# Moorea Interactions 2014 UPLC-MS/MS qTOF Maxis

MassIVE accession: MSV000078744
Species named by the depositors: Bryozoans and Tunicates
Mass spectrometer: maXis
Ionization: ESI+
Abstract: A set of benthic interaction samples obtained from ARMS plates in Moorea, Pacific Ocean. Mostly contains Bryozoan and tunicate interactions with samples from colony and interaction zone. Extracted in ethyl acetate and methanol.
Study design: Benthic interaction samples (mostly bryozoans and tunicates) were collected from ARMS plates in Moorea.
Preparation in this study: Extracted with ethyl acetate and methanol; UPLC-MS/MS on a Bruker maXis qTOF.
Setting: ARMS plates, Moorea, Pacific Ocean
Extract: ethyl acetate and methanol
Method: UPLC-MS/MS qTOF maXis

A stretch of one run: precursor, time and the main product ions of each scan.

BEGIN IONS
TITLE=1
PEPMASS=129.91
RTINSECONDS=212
73.94 185
116.85 999
END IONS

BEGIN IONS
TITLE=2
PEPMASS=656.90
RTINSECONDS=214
176.99 233
421.59 274
471.92 219
478.51 294
493.95 253
496.79 260
513.37 322
548.44 274
556.90 226
572.35 226
583.27 246
600.85 253
604.29 226
611.19 253
637.21 280
648.79 329
653.78 287
656.89 999
END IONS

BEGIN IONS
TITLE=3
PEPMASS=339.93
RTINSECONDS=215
102.02 819
230.76 770
232.80 982
234.23 802
242.75 950
252.98 852
274.69 786
282.76 999
286.94 802
287.75 835
295.19 819
299.80 835
303.68 934
308.70 802
319.67 753
323.00 786
337.43 999
339.94 802
END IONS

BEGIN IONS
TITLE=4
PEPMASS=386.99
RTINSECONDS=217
50.66 82
62.75 87
143.98 94
162.64 96
177.99 278
184.01 103
204.98 999
205.99 87
210.07 87
216.92 84
222.94 87
230.93 119
254.26 80
269.73 105
276.59 85
282.98 84
296.23 85
341.82 89
END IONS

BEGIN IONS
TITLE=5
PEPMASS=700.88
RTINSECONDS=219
176.98 142
261.91 115
332.91 78
410.70 40
428.53 125
468.99 175
469.55 145
558.37 175
570.61 135
571.93 135
573.36 118
595.32 132
613.32 95
618.49 81
684.24 84
699.16 95
700.89 999
701.09 51
END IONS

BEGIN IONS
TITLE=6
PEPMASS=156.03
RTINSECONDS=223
45.98 403
78.51 413
88.89 567
106.88 528
106.91 394
111.33 480
115.88 375
116.90 471
122.87 355
124.88 442
128.89 442
133.88 999
134.44 240
134.84 211
134.89 471
142.74 144
142.88 970
148.84 432
END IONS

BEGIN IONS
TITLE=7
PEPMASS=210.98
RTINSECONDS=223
100.31 254
104.89 226
106.89 574
115.89 331
116.38 276
124.88 475
128.89 254
133.88 734
134.86 370
134.88 254
142.88 999
152.85 243
158.86 281
166.86 397
168.83 276
172.84 243
183.93 226
194.79 270
END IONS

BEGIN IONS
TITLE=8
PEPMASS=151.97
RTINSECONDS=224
47.62 92
102.96 833
114.88 999
116.84 500
134.84 647
135.01 647
150.02 629
END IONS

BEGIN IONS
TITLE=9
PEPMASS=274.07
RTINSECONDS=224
106.01 320
116.85 336
162.92 388
163.90 365
166.08 298
174.06 298
182.78 515
194.71 365
194.77 298
196.87 291
197.23 373
198.79 291
200.79 291
212.78 328
216.79 760
234.78 999
252.78 343
263.72 440
END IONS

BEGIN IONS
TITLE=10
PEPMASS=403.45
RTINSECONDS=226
134.90 624
143.98 805
187.97 819
189.91 652
234.95 638
256.73 666
285.66 624
293.66 721
316.90 749
328.39 999
333.11 763
338.69 749
340.82 624
344.02 680
363.62 749
366.63 736
396.04 652
403.41 833
END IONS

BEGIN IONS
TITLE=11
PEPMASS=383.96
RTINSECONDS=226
48.23 420
132.99 311
147.01 319
154.76 333
156.02 326
161.89 297
177.99 355
198.98 311
204.98 999
205.99 369
228.81 391
260.20 304
290.68 362
294.98 391
296.96 326
317.70 376
332.62 362
383.93 746
END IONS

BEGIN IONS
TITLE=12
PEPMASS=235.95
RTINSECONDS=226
112.91 538
116.98 448
134.90 500
138.86 487
147.81 653
153.86 538
154.84 525
166.83 794
177.31 500
197.90 525
198.77 563
198.77 448
200.78 999
208.77 448
216.78 883
218.76 551
229.52 474
235.78 935
END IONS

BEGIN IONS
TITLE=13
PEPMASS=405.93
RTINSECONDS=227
98.98 105
113.98 102
144.47 96
165.97 117
176.98 90
204.98 105
240.44 90
271.73 109
292.94 92
322.17 94
332.61 123
336.23 90
346.67 94
359.65 100
368.61 109
369.10 109
402.91 98
405.92 999
END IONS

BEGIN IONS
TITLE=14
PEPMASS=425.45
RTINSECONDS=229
132.99 809
143.97 896
144.48 999
165.97 844
166.00 758
176.98 930
209.96 792
226.73 896
244.89 775
322.60 861
332.65 861
351.66 844
360.69 878
390.92 826
418.05 758
422.89 964
425.15 861
425.43 930
END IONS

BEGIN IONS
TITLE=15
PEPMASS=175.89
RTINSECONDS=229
70.46 329
101.88 256
106.92 360
113.04 262
115.77 317
116.85 341
120.87 360
124.88 335
132.30 250
136.83 244
138.85 999
140.86 256
148.84 341
155.23 250
156.85 500
158.84 244
168.84 274
173.34 341
END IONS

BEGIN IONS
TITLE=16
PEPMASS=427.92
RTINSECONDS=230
122.88 400
178.01 469
224.94 423
263.22 469
265.26 369
279.72 392
290.67 400
340.97 423
347.64 369
350.24 446
356.61 507
359.61 415
361.91 415
370.88 446
382.94 369
397.05 469
427.93 999
428.05 438
END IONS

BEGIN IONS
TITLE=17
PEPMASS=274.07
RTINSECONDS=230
72.93 214
96.02 188
152.84 251
154.86 214
158.78 204
158.82 298
173.81 293
195.27 214
198.78 622
200.79 199
204.76 214
212.08 209
216.78 439
234.78 999
236.78 261
239.77 335
252.75 277
271.72 246
END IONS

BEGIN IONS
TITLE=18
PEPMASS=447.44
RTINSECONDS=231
65.53 548
96.89 451
143.97 601
166.94 526
176.99 999
272.23 687
322.88 462
347.15 516
350.13 559
351.10 462
364.38 634
378.08 591
379.84 494
398.14 462
434.75 591
443.88 537
444.60 569
444.93 719
END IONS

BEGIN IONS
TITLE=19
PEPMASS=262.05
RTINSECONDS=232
74.02 381
81.26 390
106.89 390
111.00 400
120.90 381
122.02 463
124.88 418
180.85 636
195.27 436
198.79 472
200.06 381
211.25 418
216.78 409
222.74 427
232.28 618
234.78 999
236.78 944
244.76 590
END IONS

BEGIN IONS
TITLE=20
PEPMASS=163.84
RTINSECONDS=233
62.36 345
85.83 290
88.89 339
97.89 302
98.88 247
105.87 271
106.88 623
108.48 296
115.89 382
119.89 278
124.88 999
133.88 314
134.38 228
142.88 950
143.90 302
145.84 382
149.88 259
150.86 259
END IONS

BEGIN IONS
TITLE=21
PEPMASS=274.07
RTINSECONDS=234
121.16 645
134.85 398
136.86 354
138.34 495
176.85 451
180.86 416
181.79 380
197.94 398
198.79 831
198.92 442
200.81 442
212.47 513
212.64 530
212.77 398
229.75 433
234.78 999
256.07 424
274.08 371
END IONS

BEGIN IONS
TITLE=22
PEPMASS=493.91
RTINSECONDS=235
122.97 139
132.99 235
143.98 182
176.99 148
214.97 164
231.96 133
321.15 139
322.84 155
326.96 223
339.65 161
341.62 155
358.61 139
359.64 161
377.62 170
398.63 164
399.07 173
399.56 139
493.91 999
END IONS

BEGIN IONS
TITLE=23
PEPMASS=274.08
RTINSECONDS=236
46.47 344
79.20 369
88.06 336
134.84 352
143.84 352
147.01 377
161.01 393
170.85 467
186.79 442
188.48 385
194.91 508
198.79 843
203.78 426
215.73 475
216.79 516
230.79 344
234.78 999
261.74 459
END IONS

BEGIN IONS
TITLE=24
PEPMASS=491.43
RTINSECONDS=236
51.16 880
132.99 710
166.70 723
222.77 605
241.92 644
312.66 683
330.15 631
379.13 946
383.07 657
387.81 631
395.08 618
414.82 999
419.17 828
423.54 644
465.53 644
487.76 618
488.94 868
491.39 605
END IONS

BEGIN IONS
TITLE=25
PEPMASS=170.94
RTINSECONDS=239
73.38 439
87.84 263
115.89 560
116.88 604
124.00 340
124.89 439
134.85 922
135.85 198
152.84 494
153.35 230
153.64 296
170.84 999
END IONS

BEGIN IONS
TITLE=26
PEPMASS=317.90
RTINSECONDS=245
62.34 155
180.81 276
182.99 177
184.04 191
191.04 171
204.98 309
224.74 158
243.46 214
243.93 177
252.46 177
256.08 289
258.74 164
264.10 184
272.92 181
274.07 177
281.23 237
300.07 184
318.07 999
END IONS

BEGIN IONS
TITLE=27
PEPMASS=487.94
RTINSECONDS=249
138.04 520
141.95 325
194.86 341
253.22 422
305.38 333
339.60 422
360.70 495
375.90 398
379.61 349
385.54 357
392.54 430
410.49 390
410.54 520
412.96 382
428.55 999
469.94 357
487.94 414
487.99 333
END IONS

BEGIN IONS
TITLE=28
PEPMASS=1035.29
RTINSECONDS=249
114.95 656
567.92 52
761.39 333
763.15 291
844.55 500
851.17 333
885.95 114
886.38 198
890.32 219
921.99 593
939.86 323
943.31 999
944.32 489
955.38 198
978.36 603
983.89 229
END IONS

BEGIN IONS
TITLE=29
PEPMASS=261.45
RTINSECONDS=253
95.02 390
97.89 414
129.71 333
133.89 455
134.01 503
136.46 414
177.88 422
177.99 471
194.79 406
198.92 463
200.78 999
218.78 512
231.45 398
231.76 357
237.77 357
244.76 398
244.97 487
255.77 609
END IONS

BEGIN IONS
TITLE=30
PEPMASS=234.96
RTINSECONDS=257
48.90 424
49.94 394
54.77 525
92.48 464
97.92 737
123.94 575
140.95 908
161.84 545
168.80 454
168.86 454
184.52 616
189.87 414
190.41 424
198.79 636
214.80 434
216.78 999
218.78 515
234.77 898
END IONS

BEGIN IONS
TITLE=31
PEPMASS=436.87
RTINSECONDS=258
189.52 620
203.86 526
205.36 452
244.06 421
281.56 494
284.97 505
286.96 526
292.68 589
306.92 400
328.76 631
329.66 473
359.13 505
365.58 410
377.12 652
378.59 389
379.79 568
396.59 389
436.88 999
END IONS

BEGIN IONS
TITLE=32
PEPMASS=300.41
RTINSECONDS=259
48.98 423
105.00 980
164.81 442
188.96 547
193.94 538
203.89 509
208.52 480
212.77 807
213.45 624
215.44 451
228.14 471
228.95 538
243.45 999
243.95 528
256.77 577
261.45 442
269.73 500
291.18 538
END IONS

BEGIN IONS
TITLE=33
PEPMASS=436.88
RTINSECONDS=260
127.02 200
144.93 220
235.95 210
245.93 195
260.81 236
289.41 312
298.61 200
337.93 184
342.33 205
346.63 190
347.95 236
350.61 230
363.67 220
377.59 195
390.57 225
398.55 225
399.55 179
436.87 999
END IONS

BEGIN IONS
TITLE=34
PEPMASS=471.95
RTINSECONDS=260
55.65 255
140.95 999
140.98 312
153.98 283
154.95 312
184.90 305
292.93 255
304.91 397
305.68 255
312.30 425
330.65 262
340.64 276
342.59 439
354.95 361
382.95 262
387.56 290
427.54 390
471.95 354
END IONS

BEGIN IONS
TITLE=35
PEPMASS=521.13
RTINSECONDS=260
150.49 686
198.27 552
207.03 597
292.26 581
320.87 775
321.24 999
339.73 879
348.23 686
354.62 835
364.28 760
394.57 581
410.50 656
410.88 701
420.54 731
460.50 641
484.53 745
501.86 581
520.88 626
END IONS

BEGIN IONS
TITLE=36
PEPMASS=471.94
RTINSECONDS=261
112.95 380
131.88 261
140.95 999
184.90 346
229.93 579
247.05 318
293.00 255
304.90 335
323.66 255
328.63 278
328.66 255
368.28 278
385.62 250
412.97 278
420.25 318
425.91 250
425.97 295
471.94 307
END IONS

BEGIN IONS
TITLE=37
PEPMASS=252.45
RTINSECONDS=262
106.29 423
114.81 449
146.86 432
147.83 432
156.94 466
162.96 440
170.99 398
172.83 381
172.84 449
193.81 390
199.83 440
205.02 398
213.78 474
222.86 390
228.77 466
229.29 432
230.76 466
234.78 999
END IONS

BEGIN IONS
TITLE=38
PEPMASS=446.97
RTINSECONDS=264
106.97 357
212.98 301
272.97 325
281.47 333
300.71 444
321.26 460
324.64 317
337.00 325
341.15 309
375.08 333
396.57 325
404.04 357
406.87 325
412.98 349
417.77 325
431.55 341
439.78 365
446.97 999
END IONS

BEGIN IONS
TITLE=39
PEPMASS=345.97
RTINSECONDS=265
78.13 138
119.24 140
149.03 125
162.31 116
178.36 145
214.27 125
229.97 999
230.98 185
252.44 123
258.94 226
276.93 182
285.99 532
286.99 138
288.67 116
309.91 128
340.85 187
345.97 224
346.08 249
END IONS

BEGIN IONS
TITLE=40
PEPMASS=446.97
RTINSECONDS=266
86.64 131
162.89 158
225.00 131
228.01 143
231.88 134
262.90 140
283.30 170
284.68 137
299.13 131
307.76 203
310.64 155
322.65 143
323.00 149
337.00 134
349.03 131
360.67 167
363.13 140
446.97 999
END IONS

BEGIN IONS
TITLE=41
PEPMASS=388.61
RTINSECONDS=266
148.91 999
186.76 407
202.74 355
204.99 444
215.81 400
250.93 451
268.91 377
274.88 444
286.92 348
312.61 422
322.58 466
325.71 392
327.83 400
335.63 437
340.65 422
340.84 488
350.61 355
386.96 400
END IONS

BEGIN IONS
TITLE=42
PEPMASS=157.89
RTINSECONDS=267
97.43 172
97.89 120
99.20 201
106.27 120
106.91 186
106.93 201
109.93 172
110.90 220
115.88 516
116.89 167
124.89 287
124.91 167
126.68 124
133.88 999
134.85 401
137.47 48
142.88 492
152.84 196
END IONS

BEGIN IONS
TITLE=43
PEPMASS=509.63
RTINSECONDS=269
319.14 475
344.87 375
351.98 375
366.59 500
379.61 391
392.92 441
397.61 416
403.69 483
411.62 425
414.85 416
418.97 383
445.98 391
476.77 425
506.93 999
507.44 466
507.90 441
507.93 749
509.91 483
END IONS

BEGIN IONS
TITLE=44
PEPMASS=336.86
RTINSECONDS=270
96.02 319
110.02 352
120.00 401
128.94 360
147.02 385
159.84 483
161.99 385
167.02 328
168.85 410
180.82 360
223.97 467
238.05 483
242.75 328
267.79 328
273.06 328
280.42 475
294.70 999
295.70 450
END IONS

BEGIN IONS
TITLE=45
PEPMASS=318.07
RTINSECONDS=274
48.33 281
102.02 287
118.58 269
131.00 305
140.88 281
157.12 305
170.27 329
173.54 293
175.46 329
189.45 401
193.81 317
203.77 281
204.98 311
232.76 293
256.08 999
257.09 299
279.70 275
318.07 604
END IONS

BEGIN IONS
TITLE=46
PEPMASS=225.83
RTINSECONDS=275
104.88 453
111.65 232
111.97 221
116.97 438
135.87 175
138.86 999
138.89 170
148.84 211
149.84 175
155.44 309
156.86 247
166.84 252
173.80 196
174.86 587
184.84 366
201.30 273
206.87 206
208.88 190
END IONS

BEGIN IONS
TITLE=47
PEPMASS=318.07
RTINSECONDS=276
90.91 201
102.02 255
132.01 214
142.96 201
150.91 219
155.03 228
182.81 224
189.44 224
193.80 233
204.44 246
217.43 214
221.74 260
224.74 246
228.06 224
243.45 214
256.08 999
266.75 228
300.07 319
END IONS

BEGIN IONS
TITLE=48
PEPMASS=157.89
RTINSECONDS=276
62.17 366
92.88 524
97.89 485
99.45 356
107.39 445
107.92 475
114.97 267
115.88 475
116.85 396
117.89 445
124.88 643
124.92 504
133.88 999
134.84 386
142.90 69
143.88 495
152.85 425
END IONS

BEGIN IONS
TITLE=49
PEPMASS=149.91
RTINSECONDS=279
47.14 354
100.88 118
104.99 254
134.85 999
134.87 164
135.01 291
END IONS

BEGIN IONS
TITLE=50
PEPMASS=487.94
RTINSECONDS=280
101.98 184
256.81 104
284.70 96
291.31 88
332.63 110
347.14 100
359.60 106
363.54 129
374.56 90
411.54 88
412.96 115
415.73 104
421.90 113
441.91 86
466.54 84
469.95 239
470.95 113
487.94 999
END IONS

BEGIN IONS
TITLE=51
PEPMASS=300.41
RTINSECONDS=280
174.47 384
180.96 327
184.95 333
187.95 403
200.91 359
210.45 333
221.47 480
225.46 333
230.48 371
230.76 435
243.45 999
243.95 723
249.76 371
253.73 371
254.10 339
261.46 474
265.25 422
300.75 339
END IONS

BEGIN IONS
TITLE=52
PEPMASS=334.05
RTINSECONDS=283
132.01 245
133.01 145
146.01 388
148.01 135
172.82 114
172.89 117
184.07 182
222.96 121
228.07 350
234.69 121
252.46 121
261.72 133
270.95 117
272.06 999
273.06 294
290.68 135
308.68 128
334.05 233
END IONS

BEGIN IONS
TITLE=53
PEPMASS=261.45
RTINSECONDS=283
66.97 579
70.44 522
101.10 534
118.00 545
122.01 613
161.49 500
198.95 613
203.46 579
204.99 511
206.97 534
214.06 590
224.87 511
232.94 568
236.77 999
238.73 522
241.47 556
244.76 511
252.96 647
END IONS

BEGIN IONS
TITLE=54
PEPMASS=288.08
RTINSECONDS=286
61.00 392
115.97 373
167.48 364
168.49 420
179.60 570
184.90 364
194.77 383
198.78 560
204.99 532
207.94 458
220.88 401
234.78 691
238.72 476
242.09 373
244.76 999
254.04 401
272.06 430
288.08 803
END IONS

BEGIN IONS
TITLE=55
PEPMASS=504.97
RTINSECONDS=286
152.98 197
183.96 225
260.96 229
292.92 220
316.23 266
321.30 215
323.15 183
327.94 179
336.63 179
350.62 215
370.87 188
390.89 206
441.82 188
442.90 225
479.04 183
501.95 252
504.91 357
504.97 999
END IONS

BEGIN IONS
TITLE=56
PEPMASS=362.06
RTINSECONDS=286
102.02 365
104.38 350
146.01 358
167.89 425
212.77 388
225.41 343
238.09 380
243.45 507
244.97 328
254.43 358
256.08 515
281.25 410
289.42 395
300.07 999
302.86 336
339.66 403
346.61 373
362.07 656
END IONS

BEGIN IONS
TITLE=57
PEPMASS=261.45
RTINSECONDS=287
113.90 999
129.44 462
141.95 470
144.37 495
160.87 504
176.77 512
178.44 470
189.95 562
190.95 554
204.99 831
213.50 479
218.78 613
218.95 504
230.48 596
233.43 479
238.78 479
243.45 747
244.76 672
END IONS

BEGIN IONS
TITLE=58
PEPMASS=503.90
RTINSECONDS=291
61.65 147
147.01 173
225.66 150
254.90 130
285.95 136
319.01 147
324.68 127
344.97 136
362.70 136
391.00 133
411.98 144
423.54 144
461.41 173
484.92 136
485.90 318
486.89 127
498.74 136
503.90 999
END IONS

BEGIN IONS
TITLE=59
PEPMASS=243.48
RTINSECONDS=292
69.40 350
70.50 416
79.27 341
92.48 450
109.02 350
126.94 433
127.92 450
128.96 416
140.94 999
142.94 350
146.84 483
154.83 408
154.92 358
165.88 358
166.91 558
171.00 558
188.75 416
240.75 416
END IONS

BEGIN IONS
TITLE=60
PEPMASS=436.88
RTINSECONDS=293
62.30 151
73.48 155
130.91 177
141.93 162
166.95 148
235.28 195
280.70 162
295.70 155
302.89 166
308.68 195
321.30 170
327.93 155
328.76 198
329.64 162
345.93 303
350.13 206
365.09 180
436.88 999
END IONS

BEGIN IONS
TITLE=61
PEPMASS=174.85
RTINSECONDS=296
53.91 278
76.05 304
98.91 330
115.88 539
120.86 426
122.86 287
131.98 269
134.84 625
138.86 269
140.85 278
142.88 365
156.85 999
156.86 487
158.85 295
160.79 200
170.84 452
174.84 617
174.85 521
END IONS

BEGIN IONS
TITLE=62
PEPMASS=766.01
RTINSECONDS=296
48.04 281
109.59 272
183.94 999
300.83 309
342.94 490
390.93 481
441.41 354
463.78 281
516.94 490
538.31 281
579.19 281
597.63 345
642.34 291
670.62 309
674.19 309
718.05 291
727.54 363
764.04 291
END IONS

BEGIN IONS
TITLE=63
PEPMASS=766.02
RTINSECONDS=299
64.55 155
114.75 178
133.00 164
183.94 999
185.94 201
239.70 201
436.87 123
576.57 119
577.14 255
578.13 146
612.34 187
613.68 150
626.30 146
634.30 201
649.96 146
652.12 214
677.63 160
692.20 146
END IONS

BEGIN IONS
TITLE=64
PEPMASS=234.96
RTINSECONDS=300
45.27 616
104.88 534
105.09 651
136.01 441
139.86 558
146.94 558
156.86 465
167.82 488
168.81 523
168.85 441
180.80 523
183.91 465
184.90 465
191.89 441
200.93 453
212.77 465
216.79 883
234.78 999
END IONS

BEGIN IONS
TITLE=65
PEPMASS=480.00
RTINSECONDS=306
67.76 491
109.02 770
168.95 466
199.01 483
209.98 457
226.98 500
243.47 550
267.32 483
275.96 474
281.17 457
296.04 880
300.07 898
318.07 999
319.01 703
319.13 466
360.04 550
381.58 483
388.61 517
END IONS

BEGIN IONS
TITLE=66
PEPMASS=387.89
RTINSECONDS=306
154.91 376
230.74 458
250.59 376
252.73 458
271.72 422
275.78 513
284.09 999
285.92 477
294.00 412
302.86 403
325.72 431
328.08 678
328.66 376
348.59 385
350.34 431
357.08 394
385.03 477
386.03 403
END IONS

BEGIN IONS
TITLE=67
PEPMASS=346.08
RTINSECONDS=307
117.22 323
132.01 391
148.56 341
195.92 397
213.01 261
216.95 279
230.34 267
249.70 366
256.07 273
261.46 279
261.70 273
284.09 999
285.09 869
286.10 273
306.78 348
314.86 292
338.94 273
346.09 354
END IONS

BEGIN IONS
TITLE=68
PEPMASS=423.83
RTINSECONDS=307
55.05 266
78.02 315
119.92 380
148.91 310
156.69 402
174.92 277
244.05 288
254.24 277
268.68 239
284.94 282
292.85 277
340.10 239
341.92 999
354.11 310
363.77 244
368.88 266
370.58 250
423.95 255
END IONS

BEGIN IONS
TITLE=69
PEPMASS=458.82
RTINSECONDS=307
89.67 451
93.22 461
162.62 500
236.97 480
257.03 480
261.13 471
261.69 490
286.94 596
289.91 634
294.14 547
325.92 461
339.61 528
358.40 509
360.84 490
417.82 692
435.82 999
453.82 711
453.86 500
END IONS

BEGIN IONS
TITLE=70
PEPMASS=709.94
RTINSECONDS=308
138.20 147
214.37 154
243.28 166
384.31 154
407.81 147
434.97 154
436.88 999
437.89 486
453.87 197
478.46 181
489.55 201
510.60 162
520.04 166
548.43 147
551.78 154
585.10 166
588.83 212
596.37 189
END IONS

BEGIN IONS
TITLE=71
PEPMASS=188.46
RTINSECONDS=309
96.93 569
105.80 77
106.97 569
116.87 953
118.88 661
145.39 261
150.85 553
154.44 584
156.97 999
157.85 461
171.95 676
172.77 676
186.81 400
188.84 830
END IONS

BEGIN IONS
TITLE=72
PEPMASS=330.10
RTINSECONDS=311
107.01 309
108.99 291
125.00 279
134.96 291
152.62 309
182.98 321
200.74 260
205.88 351
226.86 272
232.88 400
236.93 254
237.71 303
240.74 266
252.17 242
271.08 260
312.11 285
328.04 242
330.10 999
END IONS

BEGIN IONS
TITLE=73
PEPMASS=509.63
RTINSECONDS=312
56.57 679
115.01 490
194.93 480
245.85 589
248.88 500
273.54 599
296.04 999
297.04 430
336.62 490
370.62 579
373.77 420
388.61 470
399.98 450
422.37 509
448.83 639
449.87 589
497.93 539
503.66 420
END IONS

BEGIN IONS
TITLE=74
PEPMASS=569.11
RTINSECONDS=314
110.96 147
183.94 231
231.78 156
274.08 159
282.81 141
296.04 999
297.04 341
298.05 156
311.81 147
338.92 156
371.62 165
372.57 139
389.52 165
410.54 150
426.06 136
437.88 150
444.50 136
497.46 173
END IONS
